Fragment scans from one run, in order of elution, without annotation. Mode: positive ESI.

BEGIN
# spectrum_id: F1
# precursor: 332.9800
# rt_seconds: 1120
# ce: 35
m/e, Rel. Int.
122.8900, 999
291.9414, 697
314.2280, 282
315.2890, 209
169.9930, 207
151.9348, 144
136.0357, 113
286.7359, 112
231.8746, 92
274.1689, 70
134.0423, 65
252.0735, 57
147.1392, 52
227.1123, 51
END

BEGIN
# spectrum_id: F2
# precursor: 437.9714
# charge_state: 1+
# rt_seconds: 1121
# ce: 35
m/e, Rel. Int.
420.9395, 999
395.0776, 391
402.9748, 122
393.9204, 115
376.8719, 62
333.0616, 57
END

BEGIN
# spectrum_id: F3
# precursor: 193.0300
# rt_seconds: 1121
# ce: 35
m/e, Rel. Int.
174.8119, 999
175.9586, 173
END

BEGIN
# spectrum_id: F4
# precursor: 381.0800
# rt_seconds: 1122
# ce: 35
m/e, Rel. Int.
362.9922, 999
200.8746, 390
372.6808, 338
336.8659, 305
275.0054, 234
321.3777, 189
371.9586, 181
345.1752, 170
147.1181, 148
284.9138, 130
219.0908, 103
269.9065, 102
361.2189, 92
303.0195, 91
END

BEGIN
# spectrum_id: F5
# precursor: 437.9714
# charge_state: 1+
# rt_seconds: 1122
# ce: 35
m/e, Rel. Int.
420.9344, 999
395.0331, 365
403.0141, 96
332.9655, 83
394.0000, 58
376.8848, 50
END

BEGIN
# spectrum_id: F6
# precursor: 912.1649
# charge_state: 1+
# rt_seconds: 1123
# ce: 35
m/e, Rel. Int.
740.4308, 999
831.8881, 730
812.7832, 485
749.7077, 227
868.1049, 181
END

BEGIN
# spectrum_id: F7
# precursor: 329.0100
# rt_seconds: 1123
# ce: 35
m/e, Rel. Int.
288.0599, 999
253.0438, 582
250.9019, 316
154.8602, 255
175.0866, 252
317.2960, 204
311.0542, 197
305.7416, 183
186.9409, 175
283.9493, 157
234.1670, 144
310.3400, 136
279.0319, 107
232.1936, 95
END

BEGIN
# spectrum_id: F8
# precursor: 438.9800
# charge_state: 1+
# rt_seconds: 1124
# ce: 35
m/e, Rel. Int.
420.9494, 999
395.0234, 217
394.0792, 206
403.0604, 97
332.9975, 67
376.9652, 57
END

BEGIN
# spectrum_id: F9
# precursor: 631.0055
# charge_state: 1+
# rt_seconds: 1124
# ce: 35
m/e, Rel. Int.
439.0402, 999
420.9313, 110
END

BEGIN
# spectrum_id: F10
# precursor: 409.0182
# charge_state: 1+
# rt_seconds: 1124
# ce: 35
m/e, Rel. Int.
391.0197, 999
319.0142, 121
363.0503, 80
347.0365, 76
373.0727, 33
274.9191, 32
END

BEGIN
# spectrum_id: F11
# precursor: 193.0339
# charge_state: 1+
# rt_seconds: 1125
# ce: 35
m/e, Rel. Int.
174.8167, 999
146.9215, 40
END

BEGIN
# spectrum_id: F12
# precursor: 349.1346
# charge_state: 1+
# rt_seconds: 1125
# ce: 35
m/e, Rel. Int.
175.0506, 999
END

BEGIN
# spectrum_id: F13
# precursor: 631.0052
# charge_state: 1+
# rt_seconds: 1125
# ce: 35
m/e, Rel. Int.
439.1425, 999
421.1082, 89
438.4974, 58
END

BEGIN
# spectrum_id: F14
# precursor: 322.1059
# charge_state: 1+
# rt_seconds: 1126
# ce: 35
m/e, Rel. Int.
193.0059, 999
175.9699, 116
304.1373, 89
158.0038, 38
233.0672, 36
END

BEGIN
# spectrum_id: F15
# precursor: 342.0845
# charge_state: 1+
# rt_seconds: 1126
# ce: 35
m/e, Rel. Int.
323.9799, 999
212.9145, 674
244.2711, 638
330.0446, 634
333.3009, 434
298.8954, 347
297.3039, 273
267.1868, 269
150.0821, 248
180.1448, 247
306.1712, 227
195.0220, 220
310.9138, 220
285.1469, 176
END

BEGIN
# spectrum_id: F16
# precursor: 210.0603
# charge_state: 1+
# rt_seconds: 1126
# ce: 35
m/e, Rel. Int.
192.8416, 999
174.9380, 55
END

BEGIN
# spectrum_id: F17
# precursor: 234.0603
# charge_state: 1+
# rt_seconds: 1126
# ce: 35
m/e, Rel. Int.
216.0615, 999
188.0925, 963
197.9988, 212
217.1561, 165
100.0564, 134
189.9628, 121
186.9971, 109
192.0809, 79
129.8388, 77
174.0195, 53
136.1675, 50
198.9894, 47
155.8636, 44
141.9401, 43
END

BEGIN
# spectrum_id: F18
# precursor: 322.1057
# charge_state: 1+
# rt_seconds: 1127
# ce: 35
m/e, Rel. Int.
193.0145, 999
176.0648, 100
304.1349, 77
233.0476, 53
157.9886, 37
END

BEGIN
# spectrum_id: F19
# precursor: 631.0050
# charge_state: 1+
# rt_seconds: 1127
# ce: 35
m/e, Rel. Int.
439.0355, 999
420.9869, 113
408.9935, 45
319.0303, 33
END

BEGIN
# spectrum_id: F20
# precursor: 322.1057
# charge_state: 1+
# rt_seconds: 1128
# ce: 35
m/e, Rel. Int.
193.9851, 999
193.0173, 867
305.1267, 141
175.9906, 111
177.0036, 100
234.1160, 54
233.0670, 45
158.9710, 39
158.0324, 35
END

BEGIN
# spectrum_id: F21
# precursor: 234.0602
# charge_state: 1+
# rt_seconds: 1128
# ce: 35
m/e, Rel. Int.
188.0483, 999
216.0612, 479
217.1848, 438
170.9838, 256
202.2093, 80
132.0977, 78
99.9296, 68
115.9888, 68
175.2202, 55
69.8948, 47
198.1360, 43
END

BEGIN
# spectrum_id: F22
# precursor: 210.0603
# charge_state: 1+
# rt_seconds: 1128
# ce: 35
m/e, Rel. Int.
192.8167, 999
174.8753, 57
END

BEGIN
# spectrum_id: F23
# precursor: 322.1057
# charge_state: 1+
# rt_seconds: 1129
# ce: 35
m/e, Rel. Int.
193.0081, 999
175.9932, 94
304.1895, 86
233.1018, 45
158.0067, 33
END

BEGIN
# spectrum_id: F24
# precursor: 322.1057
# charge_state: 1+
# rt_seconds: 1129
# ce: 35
m/e, Rel. Int.
193.9967, 999
193.0695, 959
176.0040, 138
305.1898, 132
177.0331, 102
234.1560, 63
157.9723, 48
159.0378, 37
END

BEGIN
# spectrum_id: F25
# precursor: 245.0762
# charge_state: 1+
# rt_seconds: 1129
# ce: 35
m/e, Rel. Int.
227.0395, 999
112.9506, 929
134.0069, 143
199.1383, 80
228.1028, 80
115.8647, 55
208.9299, 47
201.0145, 40
204.1700, 32
END

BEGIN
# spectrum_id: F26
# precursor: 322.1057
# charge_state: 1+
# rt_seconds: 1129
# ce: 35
m/e, Rel. Int.
194.9873, 999
193.9965, 261
268.1115, 229
193.0109, 210
177.9380, 94
306.2057, 82
176.9628, 47
175.8321, 33
235.1056, 32
159.9634, 30
END

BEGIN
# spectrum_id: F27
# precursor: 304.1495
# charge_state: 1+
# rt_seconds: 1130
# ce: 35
m/e, Rel. Int.
175.0867, 999
215.0915, 223
286.1434, 113
156.9941, 31
END

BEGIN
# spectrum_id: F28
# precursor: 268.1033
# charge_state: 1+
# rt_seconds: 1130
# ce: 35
m/e, Rel. Int.
135.8919, 999
250.0063, 78
END

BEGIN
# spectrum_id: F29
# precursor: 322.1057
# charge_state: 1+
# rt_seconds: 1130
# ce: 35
m/e, Rel. Int.
194.0149, 999
193.0005, 681
305.1959, 158
176.9521, 103
175.9354, 95
238.2193, 83
264.1512, 50
234.1178, 39
END

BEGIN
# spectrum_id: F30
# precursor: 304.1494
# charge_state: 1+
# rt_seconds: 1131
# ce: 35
m/e, Rel. Int.
174.9893, 999
215.0062, 220
286.1164, 134
157.0873, 41
END

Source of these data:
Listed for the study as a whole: food metagenome, blank sample
Acquired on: LTQ-FT (Thermo Fisher Scientific)
Run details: food: Tofu; organism: food metagenome
Dataset: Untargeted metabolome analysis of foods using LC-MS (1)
